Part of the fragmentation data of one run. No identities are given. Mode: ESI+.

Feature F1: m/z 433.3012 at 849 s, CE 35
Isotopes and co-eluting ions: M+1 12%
strong (>30%): 245.154 415.220
medium (5-30%): 175.065 219.084 247.110 252.253 261.155 286.209 287.076 302.223 314.177 315.846 333.119 342.083 387.399 397.231 416.397 423.980
weak (<5%): 213.116 221.160 223.078 229.138 260.072 368.926 374.162

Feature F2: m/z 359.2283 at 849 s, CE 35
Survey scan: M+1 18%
strong (>30%): 147.046 199.061 270.135
medium (5-30%): 130.054 161.038 171.060 212.948 227.120 242.230 245.202 341.221
weak (<5%): 129.039 228.231 323.340

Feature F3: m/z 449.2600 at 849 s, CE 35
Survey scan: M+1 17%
strong (>30%): 258.206 276.015 316.305 430.477 431.395
medium (5-30%): 129.169 146.973 172.804 173.905 188.045 211.065 240.163 243.182 289.187 294.111 297.045 298.030 314.205 320.169 329.272 331.154 369.174 375.309 403.402 404.410 432.342 440.036
weak (<5%): 268.142

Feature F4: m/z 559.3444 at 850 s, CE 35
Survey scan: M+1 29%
strong (>30%): 240.087 258.080 260.214 371.276 389.258 428.194 541.409
medium (5-30%): 171.037 222.064 241.144 259.109 300.065 359.256 367.249 372.390 390.386 410.216 429.297 446.311 523.380 524.356 542.361
weak (<5%): 525.482

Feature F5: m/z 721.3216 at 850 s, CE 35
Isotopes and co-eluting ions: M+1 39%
strong (>30%): 637.413 667.538 702.407 703.444 704.440
medium (5-30%): 217.142 359.362 389.385 458.801 460.217 476.358 477.344 478.253 520.546 548.313 551.363 571.348 573.553 574.454 575.723 589.359 601.497 605.949 606.691 666.310 676.387 684.629 685.297

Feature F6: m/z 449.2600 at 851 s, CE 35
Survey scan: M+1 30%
strong (>30%): 258.247 276.252 316.051 431.244
medium (5-30%): 145.921 147.157 171.002 231.171 240.176 241.067 246.085 249.242 287.992 293.911 317.274 330.056 351.291 395.418 405.314 412.182 413.469 417.131 418.293 430.200 432.149 439.414
weak (<5%): 217.195 263.247

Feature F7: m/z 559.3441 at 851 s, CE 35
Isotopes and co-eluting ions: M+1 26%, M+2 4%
strong (>30%): 240.056 258.078 300.199 371.252 389.342 428.211 541.390
medium (5-30%): 171.016 222.131 241.081 259.134 260.252 341.288 342.189 359.277 367.317 372.289 390.421 410.301 429.336 446.390 523.429 524.434 542.365
weak (<5%): 301.198 498.604 525.383

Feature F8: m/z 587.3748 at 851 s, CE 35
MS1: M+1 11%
strong (>30%): 359.281 474.361 568.398 569.397
medium (5-30%): 227.173 244.276 262.197 310.216 341.343 358.146 399.476 400.389 402.322 403.411 414.764 417.304 440.467 454.170 455.289 456.294 485.371 487.096 494.782 528.311 552.364 570.309 578.241
weak (<5%): 357.067

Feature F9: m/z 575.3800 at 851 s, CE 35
strong (>30%): 443.253 557.320
medium (5-30%): 216.984 234.166 331.225 342.168 349.228 425.246 558.369
weak (<5%): 226.982 313.099 539.371 540.428

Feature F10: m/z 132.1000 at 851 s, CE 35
strong (>30%): 85.923

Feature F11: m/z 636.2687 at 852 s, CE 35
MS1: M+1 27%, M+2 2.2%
strong (>30%): 324.936 325.932 448.339 449.258 486.844 487.972 491.322 583.338 618.407 619.386 620.398
medium (5-30%): 283.265 344.116 359.096 376.293 451.367 452.275 474.439 490.224 505.299 522.020 532.641 549.493 551.578 584.371 593.151 601.638 602.506

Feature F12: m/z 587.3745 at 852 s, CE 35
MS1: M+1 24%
strong (>30%): 359.294 474.506 568.316 569.393 570.339
medium (5-30%): 227.222 244.070 262.132 287.225 323.128 324.276 325.224 327.254 341.240 357.005 358.330 400.755 402.368 403.382 415.383 439.433 440.373 441.377 456.383 473.894 528.352 543.478 552.317

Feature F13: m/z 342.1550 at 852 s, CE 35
strong (>30%): 324.213
medium (5-30%): 205.120

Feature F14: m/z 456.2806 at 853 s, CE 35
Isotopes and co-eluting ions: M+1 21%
strong (>30%): 244.108
medium (5-30%): 245.148

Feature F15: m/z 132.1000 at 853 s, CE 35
strong (>30%): 85.918

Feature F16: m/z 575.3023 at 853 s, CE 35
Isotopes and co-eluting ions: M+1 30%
strong (>30%): 443.233 557.276
medium (5-30%): 217.168 234.087 331.149 342.177 349.165 558.295
weak (<5%): 330.113 415.154 425.164 539.344 540.269

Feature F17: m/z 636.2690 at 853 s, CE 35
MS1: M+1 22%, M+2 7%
strong (>30%): 325.025 326.043 486.810 488.072 618.493 619.365 620.301
medium (5-30%): 246.167 343.363 354.358 358.117 376.099 448.324 472.335 474.471 491.372 508.279 523.307 544.937 564.952 583.286 584.387 593.410 601.370 602.230 603.505 621.107 629.048

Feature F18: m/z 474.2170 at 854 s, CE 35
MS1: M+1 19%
strong (>30%): 455.483 456.459
medium (5-30%): 228.143 242.222 243.898 246.308 246.990 262.017 269.973 290.256 310.188 324.821 327.133 342.157 355.229 357.360 359.341 361.327 371.116 374.376 375.271 385.278 416.917 438.308 439.498 457.259 464.668 465.440

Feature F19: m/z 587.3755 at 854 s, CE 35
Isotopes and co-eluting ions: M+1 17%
strong (>30%): 359.228 402.271 440.446 473.556 474.442 568.420 569.347 570.367
medium (5-30%): 287.208 323.292 341.370 342.234 343.316 358.379 382.409 400.267 403.364 422.464 441.279 456.415 462.856 471.185 472.375 480.912 528.101 543.460 551.204 552.365

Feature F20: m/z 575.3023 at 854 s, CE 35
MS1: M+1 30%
strong (>30%): 443.227 557.291 558.273
medium (5-30%): 216.983 234.103 313.078 331.144 342.181 349.084 425.260 444.302 540.234 559.437
weak (<5%): 226.991 350.224

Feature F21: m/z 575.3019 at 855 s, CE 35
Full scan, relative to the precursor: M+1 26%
strong (>30%): 443.223 557.272
medium (5-30%): 217.003 234.142 331.146 342.186 349.177 425.166 539.231 558.298
weak (<5%): 227.007 313.162 540.373

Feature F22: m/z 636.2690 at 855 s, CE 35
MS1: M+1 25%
strong (>30%): 491.270 618.370 619.366 620.404
medium (5-30%): 270.113 283.187 325.889 341.157 349.240 375.723 376.402 407.231 449.433 472.214 479.877 487.011 488.180 490.270 522.542 523.360 530.238 550.433 582.503 583.464 585.290 601.336 602.472 603.231

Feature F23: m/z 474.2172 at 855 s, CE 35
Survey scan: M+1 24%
strong (>30%): 385.324 455.553 456.359
medium (5-30%): 175.225 197.081 227.139 242.153 288.971 324.728 325.355 326.897 328.005 339.225 345.264 355.334 356.234 357.372 359.305 361.366 370.774 417.002 428.305 430.252 438.332 439.496 448.706 457.298 463.749

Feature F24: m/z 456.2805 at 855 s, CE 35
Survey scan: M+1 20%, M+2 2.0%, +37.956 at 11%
strong (>30%): 244.100
medium (5-30%): 245.125

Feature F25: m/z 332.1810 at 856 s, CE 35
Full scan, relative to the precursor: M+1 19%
strong (>30%): 243.021
weak (<5%): 215.063 314.224

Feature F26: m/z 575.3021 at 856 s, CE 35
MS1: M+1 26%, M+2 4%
strong (>30%): 443.205 557.307
medium (5-30%): 217.037 234.165 313.163 331.146 342.257 349.149 425.246 540.328 558.343

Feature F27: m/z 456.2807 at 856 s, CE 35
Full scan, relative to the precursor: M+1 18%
strong (>30%): 244.130
medium (5-30%): 245.165

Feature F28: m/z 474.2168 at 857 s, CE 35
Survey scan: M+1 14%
strong (>30%): 359.352 455.320 456.380
medium (5-30%): 162.910 214.022 228.171 231.163 242.144 244.147 247.131 288.225 314.190 327.199 328.236 338.407 343.197 345.420 357.268 360.340 384.206 385.267 399.143 416.735 438.429 439.457 457.352 463.122 465.691

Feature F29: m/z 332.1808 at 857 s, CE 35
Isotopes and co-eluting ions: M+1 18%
strong (>30%): 243.126
medium (5-30%): 219.113 314.140 323.233
weak (<5%): 215.179

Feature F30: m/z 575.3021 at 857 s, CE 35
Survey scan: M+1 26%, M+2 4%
strong (>30%): 349.147 443.207 557.314 558.301
medium (5-30%): 216.968 234.135 313.204 331.157 342.271 425.240 444.211 540.257 559.326
weak (<5%): 226.968

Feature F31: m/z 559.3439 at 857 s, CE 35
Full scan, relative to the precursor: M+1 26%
strong (>30%): 240.109 258.110 260.293 300.145 359.246 371.250 389.303 428.169 541.449
medium (5-30%): 170.959 222.181 341.363 367.293 410.321 445.838 446.451 523.440 524.394 540.637 542.428
weak (<5%): 243.061

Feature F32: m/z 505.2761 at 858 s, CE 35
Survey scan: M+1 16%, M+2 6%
strong (>30%): 209.147 225.103 226.079 243.157 263.230 487.440 488.438
medium (5-30%): 184.106 198.107 244.196 357.057 358.230 391.325 469.163 470.419 486.389

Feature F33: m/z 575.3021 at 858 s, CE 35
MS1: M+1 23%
strong (>30%): 443.242 557.290 558.312
medium (5-30%): 216.990 234.024 313.113 331.120 342.133 349.143 425.230 444.256 540.279
weak (<5%): 226.979 350.157 539.285 559.359

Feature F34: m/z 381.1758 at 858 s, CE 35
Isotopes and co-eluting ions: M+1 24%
strong (>30%): 249.058
medium (5-30%): 221.145 363.177
weak (<5%): 132.982 261.093 362.253

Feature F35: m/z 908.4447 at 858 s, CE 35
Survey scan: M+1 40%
strong (>30%): 437.241 890.465
medium (5-30%): 419.207 536.420 803.404 872.431 889.776

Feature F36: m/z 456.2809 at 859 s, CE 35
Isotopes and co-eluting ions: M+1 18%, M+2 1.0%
strong (>30%): 244.107

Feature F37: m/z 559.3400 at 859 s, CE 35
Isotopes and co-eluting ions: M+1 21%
strong (>30%): 240.198 258.151 260.230 341.211 359.195 371.304 389.323 523.306 540.580 541.412
medium (5-30%): 171.076 222.209 244.188 300.214 330.410 357.348 367.316 410.244 428.282 446.286 470.030 509.246 524.325 542.364
weak (<5%): 243.255 488.516 549.745

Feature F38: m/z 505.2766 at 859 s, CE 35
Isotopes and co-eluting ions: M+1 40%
strong (>30%): 209.162 225.163 226.062 243.079 263.158 488.404
medium (5-30%): 184.055 198.148 208.054 244.160 391.175 470.332 486.697 487.393
weak (<5%): 294.168 323.107 358.232

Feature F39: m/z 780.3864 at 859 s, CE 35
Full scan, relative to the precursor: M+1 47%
strong (>30%): 437.244 762.381
medium (5-30%): 419.302 536.298 554.393 675.495 744.412
weak (<5%): 332.376

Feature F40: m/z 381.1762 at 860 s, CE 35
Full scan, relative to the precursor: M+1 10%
strong (>30%): 249.017
medium (5-30%): 221.137 362.317 363.200
weak (<5%): 133.068

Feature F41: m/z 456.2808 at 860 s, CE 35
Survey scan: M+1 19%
strong (>30%): 244.121

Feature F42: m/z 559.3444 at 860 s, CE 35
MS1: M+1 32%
strong (>30%): 240.133 258.162 260.197 300.137 341.299 359.305 371.251 389.268 428.352 540.560 541.406
medium (5-30%): 170.980 222.132 243.152 244.198 330.355 340.249 357.325 367.281 410.271 427.481 444.265 445.547 446.385 513.407 523.362 524.433 542.466

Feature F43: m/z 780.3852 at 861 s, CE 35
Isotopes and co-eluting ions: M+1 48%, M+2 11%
strong (>30%): 437.251 762.451
medium (5-30%): 419.421 554.351 675.370 744.381
weak (<5%): 243.107

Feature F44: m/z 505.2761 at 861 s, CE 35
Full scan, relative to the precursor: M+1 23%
strong (>30%): 209.115 225.114 226.057 243.091 263.096 487.299 488.285
medium (5-30%): 184.064 198.151 208.098 244.163 357.163 391.333 486.409
weak (<5%): 340.247 470.360

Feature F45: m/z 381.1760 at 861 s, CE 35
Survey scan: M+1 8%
strong (>30%): 249.058
medium (5-30%): 221.142 261.087 363.241
weak (<5%): 132.902 362.272

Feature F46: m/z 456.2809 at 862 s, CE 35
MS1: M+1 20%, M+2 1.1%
strong (>30%): 244.147

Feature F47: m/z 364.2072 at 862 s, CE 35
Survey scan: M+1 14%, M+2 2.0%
strong (>30%): 233.097
medium (5-30%): 215.103 336.251 346.290 354.850 355.818
weak (<5%): 245.173

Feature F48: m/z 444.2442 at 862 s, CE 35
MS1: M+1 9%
strong (>30%): 203.151 242.114 426.192 427.196
medium (5-30%): 197.085 214.153 245.093 435.406

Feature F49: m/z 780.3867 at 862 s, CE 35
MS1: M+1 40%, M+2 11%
strong (>30%): 437.332 762.365
medium (5-30%): 419.306 554.329 675.301 744.383
weak (<5%): 243.130 332.085 536.389 647.404

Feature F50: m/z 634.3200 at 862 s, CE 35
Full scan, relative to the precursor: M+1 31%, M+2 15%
strong (>30%): 244.124 358.240 616.427 617.435
medium (5-30%): 324.225 340.236 341.249 391.211 488.029 532.277 599.505 615.335
weak (<5%): 471.401

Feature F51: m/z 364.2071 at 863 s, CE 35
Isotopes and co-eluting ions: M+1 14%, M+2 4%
strong (>30%): 232.971
medium (5-30%): 215.094 300.182 336.132 346.177 347.087 355.116 356.326

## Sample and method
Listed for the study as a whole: food metagenome, blank sample
Instrument: LTQ-FT (Thermo Fisher Scientific)
Sample: food: Natto; organism: food metagenome
Study: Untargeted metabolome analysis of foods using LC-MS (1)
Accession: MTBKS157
